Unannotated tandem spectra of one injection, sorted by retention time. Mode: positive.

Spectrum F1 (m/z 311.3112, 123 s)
mz,intensity
168.8658,100
209.8697,83
164.8676,81
245.8915,72
256.2650,62
200.8549,58
250.9005,53
290.7694,53
190.9542,51
232.7654,51
210.8798,50
180.8387,48
228.8906,48
225.8015,47
237.8765,46
171.0252,46
244.8347,44
186.8928,43
165.8657,43
197.0418,43
190.9405,42
217.0499,42

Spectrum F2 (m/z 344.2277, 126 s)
mz,intensity
325.2923,100
327.2003,78
294.9054,29
133.0804,22
301.0400,15
258.8529,13
261.2192,13
282.2785,13
172.1302,12
313.2717,12
252.9936,11
279.2304,11
211.1411,10
341.0938,10
296.2593,9
247.2376,9
297.2585,9
250.9985,9
328.3417,9
280.8816,9
263.2335,9
218.8622,9

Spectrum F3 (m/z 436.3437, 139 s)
mz,intensity
310.1575,100
149.0188,42
397.1921,38
415.2375,32
375.8249,29
311.1616,29
338.1883,27
211.1402,26
415.2053,25
356.1631,23
285.8415,22
394.9662,20
226.0605,20
353.7596,19
362.8645,19
385.8129,18
395.1772,18
278.8606,18
240.0839,17
374.9743,17
399.2365,17
228.2272,16

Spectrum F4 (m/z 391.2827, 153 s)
mz,intensity
149.0178,100
311.1664,47
129.0493,36
167.0296,28
329.1766,21
313.1658,21
259.1884,14
347.1850,12
327.9529,12
309.9380,11
194.1132,11
190.0672,10
308.7823,10
347.8690,9
344.1824,8
371.2284,8
347.0477,8
260.1924,8
233.1225,8
364.8970,8
195.1197,8
305.0337,8

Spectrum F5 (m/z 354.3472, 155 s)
mz,intensity
329.3228,100
311.3116,95
213.1997,32
312.3166,28
127.0881,28
171.1521,27
309.2966,26
241.2326,24
259.2432,23
227.2175,22
143.1197,19
245.2260,18
185.1678,16
189.1625,14
336.1955,14
255.2455,14
157.1342,13
242.2345,13
203.1781,12
330.3247,11
352.3395,11
211.1409,11

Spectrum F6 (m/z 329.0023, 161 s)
mz,intensity
285.2775,100
246.8587,53
325.2919,50
183.0983,48
248.8586,38
313.2698,34
281.0962,29
262.0261,27
176.9846,25
172.1293,24
121.0621,23
250.9987,23
284.8469,21
194.1133,20
272.8803,19
311.0309,19
242.1128,19
227.1265,18
244.8616,18
256.2510,18
287.2338,17
174.9879,17

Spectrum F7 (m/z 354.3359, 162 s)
mz,intensity
211.1398,100
313.2012,57
172.9862,55
225.0744,40
267.0797,40
336.1967,40
160.0021,40
244.0245,40
341.0911,38
212.1447,37
137.9816,36
153.8594,36
264.9168,36
313.8438,36
208.8355,33
220.9107,33
232.8911,33
125.1270,32
225.8473,31
162.9865,31
190.0108,31
237.0942,31

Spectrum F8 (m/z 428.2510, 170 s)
mz,intensity
282.2769,100
336.8622,98
345.1720,91
375.2191,88
182.0710,86
155.0647,68
173.0777,68
235.8649,67
311.8479,67
211.1407,65
207.0293,60
149.0405,60
252.9770,60
333.7655,60
272.8654,59
338.8613,57
242.0442,55
155.9757,53
346.1569,53
287.0693,53
146.9690,52
250.8475,51

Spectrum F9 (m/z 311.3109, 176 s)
mz,intensity
256.2596,100
254.8683,78
272.8806,55
277.2124,47
190.9849,38
235.8364,38
250.8990,38
209.8659,34
159.9632,33
226.0505,31
255.8667,31
227.0222,29
178.9955,27
139.9811,26
149.0919,26
162.0515,26
245.2227,25
270.0191,25
186.9997,24
178.8700,23
191.9044,21
127.1121,21

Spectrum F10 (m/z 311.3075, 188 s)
mz,intensity
254.8650,100
272.8778,91
279.2300,83
256.2618,70
155.1019,50
286.9185,50
261.2178,47
172.1299,45
308.2250,39
267.0519,38
251.1995,34
259.8642,33
281.2477,33
259.9605,32
209.9578,30
257.2634,30
250.8973,30
299.2578,30
272.0537,29
285.8671,29
228.8527,28
253.2146,28

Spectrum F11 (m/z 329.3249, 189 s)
mz,intensity
242.0414,100
164.8665,85
155.1029,83
196.8623,68
270.2806,67
244.8804,66
215.9886,60
227.1964,56
269.1521,56
145.0432,54
265.1158,53
137.0905,52
170.0217,49
170.0406,49
179.0686,49
152.8908,45
182.0912,45
199.8669,45
156.1044,44
212.9695,44
254.1369,44
139.9233,43

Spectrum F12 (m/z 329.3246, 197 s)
mz,intensity
246.8611,100
174.9871,67
326.3414,59
285.2764,55
244.8224,54
239.2351,53
255.8654,50
264.8713,49
254.8678,47
290.8864,44
284.2945,43
285.8239,43
282.2774,42
200.0096,40
267.8970,40
248.8238,39
262.8399,39
240.8242,37
271.2816,37
225.8413,36
273.8800,35
226.8707,34

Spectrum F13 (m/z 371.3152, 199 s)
mz,intensity
227.1241,100
165.0856,51
341.3040,35
368.3875,33
174.9906,28
329.1746,26
111.0393,25
305.8296,24
228.1295,23
298.8666,22
211.1404,21
353.3380,21
284.0754,21
240.0775,20
253.9972,19
253.8571,19
287.8799,19
328.0705,19
251.0031,19
334.8264,19
267.2672,18
311.8563,18

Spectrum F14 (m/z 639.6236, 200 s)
mz,intensity
311.3113,100
329.3210,71
133.0444,69
127.0894,36
507.3190,28
309.2938,28
171.1926,26
259.2426,25
330.3280,24
387.3072,20
508.3194,19
119.0297,18
313.3149,18
241.2321,18
134.0468,18
416.9565,17
312.3121,17
149.0385,17
199.1851,16
211.1402,16
242.0435,15
243.2113,15

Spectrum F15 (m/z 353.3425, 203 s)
mz,intensity
329.3223,100
311.3120,71
213.1994,27
241.2313,23
227.2168,23
312.3156,23
199.1835,22
127.0879,22
171.1514,19
330.3250,18
259.2430,17
283.2811,15
267.0775,15
157.1351,14
313.3099,13
227.1964,13
231.2102,13
113.0735,11
309.2944,11
141.1053,11
273.2581,11
211.1397,11

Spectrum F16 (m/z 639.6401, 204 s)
mz,intensity
639.6321,100
311.3124,8
329.3228,6
605.4310,5
507.3199,4
405.3214,4
387.3145,3
606.4328,3
304.2601,3
607.4305,2
194.1110,2
624.4419,2
313.2939,2
508.3237,2
385.3368,2
509.3172,2
371.3149,2
387.8996,2
193.9973,2
494.1111,2
119.0283,1
324.0168,1

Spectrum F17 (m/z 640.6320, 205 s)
mz,intensity
329.3217,100
311.3117,70
119.0295,34
194.1119,32
313.2909,30
133.0446,30
295.2777,25
143.1184,25
312.3167,24
135.0234,22
488.2618,21
203.1808,20
606.4318,20
605.4354,20
640.6349,19
149.0399,18
507.6607,18
312.1612,18
311.1701,17
171.1517,17
213.1996,16
283.2784,14

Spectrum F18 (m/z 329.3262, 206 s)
mz,intensity
246.8596,100
285.2763,81
246.8224,46
245.8035,42
174.9874,41
270.2810,39
262.0293,38
256.8677,36
141.9530,34
207.8300,32
158.9575,31
237.8335,29
244.7967,29
273.8792,29
227.9314,29
277.2143,29
257.2460,28
183.9769,26
203.0493,26
286.0357,26
291.0826,24
226.8715,23

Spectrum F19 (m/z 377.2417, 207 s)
mz,intensity
341.3061,100
217.1550,92
250.0848,79
319.1739,78
267.2652,68
355.1943,49
234.1828,41
377.2423,40
157.1373,39
156.1332,38
194.9796,38
209.9439,38
195.1204,37
301.0945,37
357.8117,36
262.9922,35
338.8109,35
172.1284,34
211.1404,33
337.8673,33
282.2779,32
339.1948,31

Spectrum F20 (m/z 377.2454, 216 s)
mz,intensity
159.1112,100
199.1436,40
295.1910,36
232.0727,31
157.0962,25
279.8034,21
228.8869,20
299.0439,17
262.0274,16
234.1805,15
275.1641,15
198.9038,15
303.7947,15
337.1836,15
263.0287,15
238.0362,15
147.1118,14
202.8676,14
302.8930,14
215.0522,14
215.9398,13
334.1786,13

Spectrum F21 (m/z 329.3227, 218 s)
mz,intensity
172.8577,100
202.8710,60
162.8748,47
226.0492,44
270.2797,42
244.8828,39
215.0214,39
207.0294,38
266.8938,35
146.9124,35
122.1009,34
225.9706,33
252.8721,33
172.1331,32
179.0816,32
131.0112,32
173.0937,32
130.0816,31
237.1158,31
189.9654,31
198.9923,31
211.0130,31

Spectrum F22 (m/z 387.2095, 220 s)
mz,intensity
149.0184,100
211.1426,13
256.9215,13
303.0369,12
245.1263,11
347.0450,11
228.9695,10
345.1655,10
236.0432,10
277.1547,10
241.0697,9
121.0231,9
212.9514,8
282.0467,8
267.8044,8
115.9591,8
325.1930,8
269.1141,8
254.8049,8
289.8304,8
279.2115,7
123.9682,7

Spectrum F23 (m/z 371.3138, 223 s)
mz,intensity
165.0864,100
194.1100,92
368.3905,89
194.9286,88
227.1243,74
290.8775,73
212.1227,69
155.9829,60
289.8162,58
299.9871,53
147.0600,53
216.9561,51
190.9550,47
282.8744,47
331.8135,45
228.2291,44
244.0585,44
312.9385,44
333.8551,43
229.8771,42
215.9727,42
277.1765,42

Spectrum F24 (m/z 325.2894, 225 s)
mz,intensity
279.0931,100
280.0966,42
263.8529,25
200.8641,24
270.2799,22
155.1000,20
176.9293,20
206.9460,20
209.0925,20
194.9157,19
201.0434,19
141.9665,19
200.9379,19
233.8478,17
159.1132,17
188.0669,17
216.8675,17
178.9205,16
224.9535,16
233.0293,16
207.8257,16
152.9936,16

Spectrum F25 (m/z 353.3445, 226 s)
mz,intensity
227.1979,100
211.1404,52
224.0689,36
285.0876,35
171.1511,34
115.9556,30
244.0624,27
278.8921,26
175.1445,26
212.1071,26
239.2152,25
174.0331,24
253.8571,23
154.9109,23
162.1307,23
260.8187,23
252.1381,22
222.0439,22
123.9888,21
172.1257,21
219.8646,21
275.8859,21

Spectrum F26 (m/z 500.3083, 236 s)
mz,intensity
194.1114,100
455.2495,62
172.1278,56
335.9512,56
155.0637,53
306.0149,51
164.9166,50
310.0439,46
391.8769,46
173.0751,45
262.8586,45
411.9326,43
246.0504,43
181.9523,40
199.9861,39
274.9330,39
177.1064,39
220.0974,37
318.7982,37
226.0518,36
282.9757,36
253.8800,36

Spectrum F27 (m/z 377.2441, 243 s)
mz,intensity
175.1439,100
194.1112,72
135.0741,62
295.1920,62
159.1110,44
193.0276,44
199.1432,41
220.1676,38
157.0971,37
172.1280,36
244.1643,33
358.2204,32
261.0194,31
160.9835,30
232.0736,30
235.9953,30
262.1800,27
244.0600,26
161.1262,26
236.1448,26
262.0262,26
223.0043,25

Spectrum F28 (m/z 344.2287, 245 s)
mz,intensity
155.0997,100
172.1286,100
276.8941,99
173.1328,90
163.0343,79
183.0647,71
183.1441,67
233.1308,63
299.8570,62
231.8939,59
298.8546,58
218.8570,56
169.9079,56
229.1206,55
165.0885,53
167.1038,53
200.9249,51
197.0108,49
258.8516,49
187.9510,47
243.8859,47
136.0592,46

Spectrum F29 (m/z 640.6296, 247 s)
mz,intensity
640.6356,100
194.1112,17
311.3115,14
507.3183,13
605.4318,12
329.3240,11
607.4304,7
405.3231,6
606.4312,5
387.3097,5
331.3022,4
508.3223,4
282.2767,4
330.3278,4
623.4396,4
331.3242,3
304.2598,3
373.8031,3
426.9898,3
579.7342,3
153.1579,3
588.3078,3

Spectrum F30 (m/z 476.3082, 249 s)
mz,intensity
459.2817,100
194.1104,79
476.3078,42
455.2501,28
456.2582,24
387.9738,19
324.2080,18
399.7568,18
308.9382,17
430.2371,17
452.1943,16
299.0056,16
350.9924,16
331.2841,16
460.2861,15
395.8296,15
281.9197,15
372.1723,15
371.2277,14
337.2083,14
394.8923,14
433.8961,14

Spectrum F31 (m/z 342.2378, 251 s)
mz,intensity
155.1021,100
172.1278,78
163.0690,42
176.8652,39
284.2933,39
227.8707,37
240.2691,36
178.0782,34
142.0036,33
123.0760,32
168.9655,30
109.0957,30
182.9809,29
208.0134,29
201.9458,29
226.0735,28
167.9865,28
179.9806,28
245.8132,28
272.0027,28
189.8835,28
212.8647,28

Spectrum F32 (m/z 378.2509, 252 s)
mz,intensity
195.1190,100
295.1940,96
378.2464,76
194.1114,67
211.1398,61
341.3063,56
212.1216,52
210.1077,50
249.1240,48
217.1568,47
301.0372,45
226.0479,40
210.0835,38
296.9964,37
313.2055,37
321.1551,35
298.8823,34
324.0196,34
250.0826,32
354.2080,32
376.2259,31
158.9436,30

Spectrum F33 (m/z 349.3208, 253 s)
mz,intensity
304.2624,100
114.1239,44
267.0778,21
227.1974,17
161.1279,17
305.2693,16
155.1009,15
194.1120,14
209.9973,14
347.2039,14
336.1991,12
225.8549,12
131.0811,12
175.1465,12
211.0117,12
253.2314,12
274.9159,12
287.0863,12
346.3445,12
255.2477,12
234.1814,12
247.0940,12

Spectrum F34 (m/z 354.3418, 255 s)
mz,intensity
194.1119,100
155.1000,56
180.0925,50
307.1338,42
164.0421,40
208.9957,40
256.2631,39
227.0544,37
154.1199,35
211.1430,35
208.0268,35
210.1055,34
212.0029,34
213.9891,34
225.0413,33
270.0218,32
155.1335,31
267.2493,31
149.0527,31
163.1427,31
281.1383,31
208.8889,30

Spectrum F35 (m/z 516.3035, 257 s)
mz,intensity
133.0808,100
155.0664,61
261.1313,60
177.1081,42
194.1094,40
199.0929,34
262.1371,27
499.2717,26
305.1530,22
217.9709,21
131.0646,20
217.1042,20
329.1785,20
211.1398,19
195.1148,19
262.0271,19
180.0961,18
175.0930,18
237.0537,18
346.0042,18
173.0807,18
322.0309,17

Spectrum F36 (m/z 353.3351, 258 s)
mz,intensity
194.1121,100
211.1419,68
155.1044,63
114.1231,49
140.0638,45
227.1996,41
217.0791,40
219.9726,39
128.0886,38
155.9889,38
154.1171,37
172.1293,35
270.0220,35
336.1924,34
129.1026,31
172.1543,31
196.1295,31
199.8380,31
216.0709,30
230.9975,30
151.0036,29
254.8554,29

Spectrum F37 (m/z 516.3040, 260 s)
mz,intensity
155.0656,100
133.0807,65
177.1076,61
287.1474,50
173.0764,49
499.2770,45
199.0919,43
243.1205,36
195.1175,34
331.1746,33
261.1303,32
151.0903,30
305.1562,29
411.2222,24
244.1216,19
257.1338,19
288.1500,17
194.1133,16
175.0913,16
500.2753,16
455.2501,15
131.0655,14

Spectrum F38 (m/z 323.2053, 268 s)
mz,intensity
221.1359,100
279.0919,88
122.0655,72
201.0412,71
295.2119,68
280.0980,57
249.1316,41
232.0262,40
210.0748,38
158.0053,35
155.1025,35
156.1048,35
193.9631,33
196.0342,31
216.9248,31
171.9917,30
217.0829,30
323.2077,30
164.8278,28
260.8409,27
240.0470,27
172.1284,27

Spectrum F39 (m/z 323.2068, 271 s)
mz,intensity
201.0432,100
279.0916,59
172.1279,48
170.0206,44
228.0886,42
262.0279,38
155.1022,36
260.8090,26
226.0458,25
234.0475,23
280.0959,22
122.0690,21
218.0095,21
233.0012,20
178.9080,19
221.1357,19
218.0488,19
210.0825,18
230.1495,17
223.1085,17
279.8835,17
303.1656,17

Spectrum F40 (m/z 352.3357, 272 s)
mz,intensity
267.0775,100
171.1551,62
194.1106,59
253.2361,59
211.1404,56
280.1283,56
137.0900,54
155.1012,54
225.0424,48
266.8423,48
192.0366,46
172.9486,46
226.0490,43
172.1311,41
272.0247,40
128.0896,39
228.2037,38
238.0005,38
153.9042,35
253.1357,35
296.9737,35
114.0808,34

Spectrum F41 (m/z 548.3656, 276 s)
mz,intensity
194.1108,100
177.1081,43
260.0553,36
339.1995,36
212.1219,36
133.0810,33
208.1285,33
251.1322,27
263.0296,27
346.1708,24
466.0945,23
332.7568,23
155.1010,23
210.1061,21
311.1650,21
431.9338,21
446.1732,21
169.0320,20
225.0412,20
337.1688,20
348.7961,20
265.8866,20

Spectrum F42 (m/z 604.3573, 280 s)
mz,intensity
133.0800,100
177.1077,97
155.0655,89
195.1181,59
194.1117,56
287.1489,46
305.1583,45
243.1206,39
261.1324,37
175.0914,33
217.1055,28
173.0765,27
331.1723,26
221.1363,26
199.0927,26
349.1864,21
131.0651,19
239.1452,19
587.3290,17
262.1356,16
543.2998,14
306.1614,13

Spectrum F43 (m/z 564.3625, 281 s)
mz,intensity
133.0813,100
194.1127,66
177.1084,42
262.0278,17
172.1299,14
195.1170,14
327.7979,11
197.0434,10
263.0284,10
226.0504,10
129.0482,9
266.1676,9
211.1390,8
239.1457,8
244.0595,8
221.1371,8
229.0492,8
283.2810,8
429.7347,7
478.9366,7
115.0732,7
232.0938,7

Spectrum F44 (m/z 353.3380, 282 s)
mz,intensity
329.3225,100
311.3123,95
312.3139,26
330.3258,22
353.3420,13
241.2314,9
309.2960,8
331.3225,7
127.0883,6
227.2156,6
194.1121,5
185.1688,5
313.3109,5
259.2428,5
213.1980,4
172.1284,4
171.1516,4
199.1837,4
310.3004,4
255.2486,3
217.1946,3
143.1204,3

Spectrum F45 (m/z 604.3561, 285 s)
mz,intensity
194.1114,100
133.0802,28
261.1318,26
262.0284,23
177.1075,23
283.1761,23
239.1428,21
172.1297,21
303.0827,17
155.0650,17
415.9514,16
130.0448,15
266.0271,15
173.0766,14
384.0730,14
209.1117,13
454.2269,13
346.7775,12
368.1964,12
264.0224,12
372.1590,12
233.1214,11

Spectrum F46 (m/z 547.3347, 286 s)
mz,intensity
194.1106,100
303.0813,54
133.0806,48
225.0413,47
264.0272,41
233.1234,38
263.0876,38
244.0598,31
212.1239,30
281.0984,30
177.1098,27
262.0264,27
226.0482,23
409.0798,22
221.0778,21
211.1381,21
172.1309,21
144.0781,19
220.0096,19
153.0478,19
380.1383,19
234.9510,19

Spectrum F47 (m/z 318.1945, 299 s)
mz,intensity
172.1285,100
262.0263,50
274.0164,49
155.1014,49
194.1102,47
256.2598,41
315.1781,27
225.0428,23
208.0925,21
236.8299,21
162.0866,20
234.0440,20
187.0927,19
141.9521,19
193.0455,17
128.1009,16
197.0449,15
156.1059,15
200.0549,14
261.0609,14
236.9649,13
260.2402,13

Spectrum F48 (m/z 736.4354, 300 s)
mz,intensity
194.1102,100
133.0799,89
155.0658,47
177.1084,36
221.1352,33
331.1766,30
349.1832,29
195.1161,29
199.0924,25
375.2035,21
261.1315,18
719.4130,18
287.1483,17
173.0775,16
180.0943,15
609.5276,15
305.1598,14
175.0917,14
246.0588,14
156.0671,13
258.1110,13
225.0397,13

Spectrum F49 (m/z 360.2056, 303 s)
mz,intensity
194.1109,100
133.0804,15
225.0414,8
177.1071,6
195.1148,6
186.1451,5
172.1284,5
169.1165,5
324.0249,4
283.1723,4
199.1750,4
319.8357,4
155.0942,4
294.0340,4
322.2011,4
172.0923,4
174.9805,4
208.1268,4
175.0392,4
204.1525,4
297.0414,4
301.0361,4

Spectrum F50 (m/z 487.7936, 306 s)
mz,intensity
420.9931,100
194.1103,64
334.8815,52
262.0264,41
439.0056,32
264.0642,28
352.8890,27
317.0648,25
422.9751,25
217.1537,23
208.1276,23
404.9632,23
239.0569,21
259.0571,21
221.1331,21
307.1290,21
440.9895,21
287.1460,21
370.9021,21
485.1340,21
320.8631,20
177.1068,20

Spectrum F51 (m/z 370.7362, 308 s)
mz,intensity
194.1105,100
368.3872,76
253.9951,39
224.0511,37
368.2520,37
133.0798,35
219.1704,33
180.0973,31
352.9093,30
195.1152,30
227.1256,30
298.8668,30
187.1272,30
229.1404,29
260.8727,29
165.0862,28
291.9862,28
368.2342,27
169.0144,26
258.1359,26
224.0279,25
235.0061,25

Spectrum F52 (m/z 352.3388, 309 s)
mz,intensity
194.1100,100
180.0950,56
155.1019,53
244.0571,47
131.9238,44
264.0573,43
171.9540,42
195.1155,41
178.1353,40
203.0905,39
157.0976,38
211.1387,38
295.1921,38
186.1445,35
220.0532,35
195.0156,35
155.1185,34
158.9687,34
198.1002,34
172.1295,33
154.0701,32
154.9968,31

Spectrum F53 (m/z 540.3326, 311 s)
mz,intensity
523.3040,100
287.1481,68
177.1061,61
283.1746,59
239.1466,57
194.1106,57
243.1192,45
195.1166,40
327.2017,37
199.0925,35
133.0813,34
208.1266,34
331.1763,33
263.1453,30
250.1389,28
523.8076,24
371.2244,22
244.1264,21
415.2542,21
221.1357,20
151.0919,19
211.1411,18

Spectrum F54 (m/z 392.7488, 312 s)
mz,intensity
149.0186,100
194.1117,72
208.1276,44
329.1760,35
311.1653,22
167.0288,20
262.0272,20
150.0221,18
195.1135,18
344.1909,15
329.9471,11
389.2448,11
212.1246,10
198.0791,10
280.0615,10
363.8377,10
117.9557,10
210.1076,10
327.2247,10
210.0146,10
313.1657,10
222.1458,9

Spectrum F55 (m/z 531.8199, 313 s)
mz,intensity
194.1112,100
208.1273,88
212.1232,32
210.0875,30
177.1069,27
487.3122,27
275.0336,26
445.1009,24
329.2125,21
316.0365,20
517.2183,20
449.0642,19
326.0442,19
234.9798,18
326.8339,18
369.1062,18
523.5878,18
339.1402,18
492.1028,18
513.1082,18
353.8813,18
329.1717,17

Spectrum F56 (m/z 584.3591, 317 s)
mz,intensity
265.0674,100
287.1472,92
239.1462,88
331.1734,79
133.0800,77
283.1733,64
194.1118,63
177.1071,57
195.1169,52
327.2023,51
265.1626,49
243.1201,45
567.3264,43
415.2544,37
263.1396,37
211.1411,36
199.0921,35
371.2321,33
208.1270,31
219.1180,30
393.7098,30
212.1232,29

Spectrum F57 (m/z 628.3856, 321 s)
mz,intensity
177.1087,100
133.0814,91
195.1182,73
558.9404,73
194.1118,67
287.1480,65
540.9341,60
331.1760,60
327.2016,60
208.1280,56
243.1202,53
559.9432,49
221.1342,43
459.2821,43
239.1454,39
283.1730,38
309.1914,37
611.3611,37
560.9330,35
371.2282,35
375.2008,32
288.1495,31

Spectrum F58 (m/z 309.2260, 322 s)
mz,intensity
164.8680,100
162.8741,75
191.0646,73
135.0759,62
147.0396,58
209.8987,50
160.0463,50
199.1460,50
261.1346,50
120.9903,48
139.1179,48
233.0296,48
247.1315,48
226.0388,47
169.0122,47
193.1180,46
198.0619,46
275.1022,45
177.9780,44
149.1252,44
176.1010,44
193.9607,44

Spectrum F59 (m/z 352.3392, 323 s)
mz,intensity
194.1113,100
227.1987,95
180.0929,60
211.1398,52
185.1097,44
123.0753,43
137.0537,41
233.0795,41
187.0914,39
113.0715,36
220.0389,36
199.1835,36
181.0789,32
201.0497,29
137.9577,29
153.0866,29
171.1468,28
145.0995,28
158.9588,28
348.2696,28
134.0522,27
251.8238,27

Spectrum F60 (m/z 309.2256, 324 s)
mz,intensity
164.8674,100
168.8647,61
237.8758,48
191.0667,42
149.9363,41
195.0069,39
254.8685,39
120.0406,37
201.1623,36
227.8791,35
151.0696,34
112.9322,34
131.0804,33
238.8853,30
175.1425,30
149.9958,30
290.2117,30
126.0945,29
165.9125,29
225.1096,29
133.0691,26
141.9528,25

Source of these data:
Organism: Aspergillus oryzae
Mass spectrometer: impact II
This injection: medium: AF6; strain: RIB40
Study: Aspergillus oryzae RIB40 in different media
Repository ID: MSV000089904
